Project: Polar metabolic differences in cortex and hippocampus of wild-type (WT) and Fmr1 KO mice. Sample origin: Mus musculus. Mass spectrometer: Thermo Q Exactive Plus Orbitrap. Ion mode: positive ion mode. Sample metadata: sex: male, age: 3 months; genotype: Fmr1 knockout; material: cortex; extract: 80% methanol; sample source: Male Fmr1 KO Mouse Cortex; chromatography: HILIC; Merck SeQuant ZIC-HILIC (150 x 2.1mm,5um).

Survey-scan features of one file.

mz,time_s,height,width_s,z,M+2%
118.083,206,4.4e4,15,-,-
131.086,208,6.1e5,95,-,-
116.071,208,5.5e5,25,-,-
106.087,208,8.0e4,39,-,-
154.086,208,7.0e4,35,-,-
160.097,208,6.8e4,49,-,-
167.074,208,5.3e4,26,-,-
324.216,208,4.9e4,33,-,-
249.184,208,3.8e4,17,-,-
300.278,208,3.0e4,10,-,-
250.051,209,5.3e5,90,-,-
284.196,209,2.1e5,118,-,-
204.087,209,7.9e4,30,-,-
232.167,209,7.7e4,41,-,-
112.076,209,5.5e4,32,-,-
149.060,209,5.2e4,45,-,-
295.148,209,4.7e4,28,-,-
152.057,209,4.6e4,25,-,-
313.176,211,1.1e5,52,-,-
118.082,211,6.2e4,19,-,-
126.055,211,6.2e4,48,-,-
154.123,211,5.6e4,39,-,-
286.103,211,5.4e4,26,-,-
208.133,211,4.9e4,25,-,-
171.142,211,4.0e4,15,-,-
389.185,211,3.2e4,15,-,-
168.069,212,3.9e5,6,-,-
264.268,212,2.7e5,6,-,-
243.185,212,2.5e5,9,-,-
176.128,212,2.4e5,33,-,-
89.079,212,1.9e5,196,-,-
548.540,212,1.8e5,7,1,-
409.271,212,1.7e5,9,-,-
134.081,212,1.3e5,20,-,-
120.056,212,7.2e4,26,-,-
558.560,212,7.0e4,9,-,-
105.111,212,6.9e4,19,-,-
209.107,212,6.6e4,20,-,-
528.513,212,6.4e4,16,-,-
262.253,212,5.9e4,15,-,-
197.165,212,4.8e4,17,-,-
143.081,212,4.7e4,35,-,-
149.096,212,4.5e4,10,-,-
156.050,212,4.2e4,14,-,-
218.211,212,4.1e4,12,-,-
242.175,212,3.7e4,7,-,-
172.112,214,4.5e5,12,-,-
435.167,214,2.8e5,7,-,-
198.128,214,1.7e5,6,-,-
200.143,214,1.6e5,12,-,-
437.164,214,1.2e5,7,-,-
191.085,214,1.2e5,12,-,-
382.041,214,1.2e5,13,-,-
365.207,214,1.1e5,69,-,-
121.029,214,7.3e4,41,-,-
202.123,214,6.6e4,16,-,-
130.065,214,5.5e4,9,-,-
173.074,214,5.1e4,20,-,-
204.051,214,4.8e4,19,-,-
180.138,214,4.7e4,19,-,-
381.120,214,4.6e4,9,-,-
276.096,214,3.9e4,12,-,-
136.087,214,3.5e4,9,-,-
277.199,215,1.2e5,104,-,-
157.097,215,7.2e4,51,-,-
234.133,217,2.5e5,48,-,-
161.096,217,9.9e4,43,-,-
188.130,217,8.2e4,61,-,-
172.146,217,5.5e4,43,-,-
190.086,217,4.2e4,16,-,-
140.071,217,3.9e4,41,-,-
125.082,217,3.0e4,22,-,-
377.145,218,1.8e5,33,-,-
232.142,218,7.3e4,32,-,-
150.091,218,4.5e4,26,-,-
170.093,218,4.1e4,16,-,-
183.082,218,3.8e4,12,-,-
659.239,218,3.7e4,12,-,-
115.063,218,3.4e4,14,-,-
149.026,218,3.3e4,28,-,-
142.086,219,3.3e5,23,-,-
137.046,219,1.3e5,23,-,-
256.263,219,9.9e4,56,-,-
109.032,219,4.7e4,13,-,-
217.107,219,3.7e4,7,-,-
92.058,219,3.7e4,13,-,-
186.124,219,3.4e4,16,-,-
113.035,221,5.0e5,17,-,-
117.102,221,1.0e5,41,-,-
81.034,221,1.0e5,16,-,-
99.044,221,8.1e4,20,-,-
146.081,221,5.9e4,36,-,-
99.056,221,5.9e4,36,-,-
339.264,221,5.6e4,41,-,-
149.020,221,4.1e4,14,-,-
154.061,222,1.5e5,28,-,-
117.055,222,6.1e4,25,-,-
93.041,222,5.9e4,10,-,-
180.129,222,5.5e4,38,-,-
196.133,222,5.4e4,28,-,-
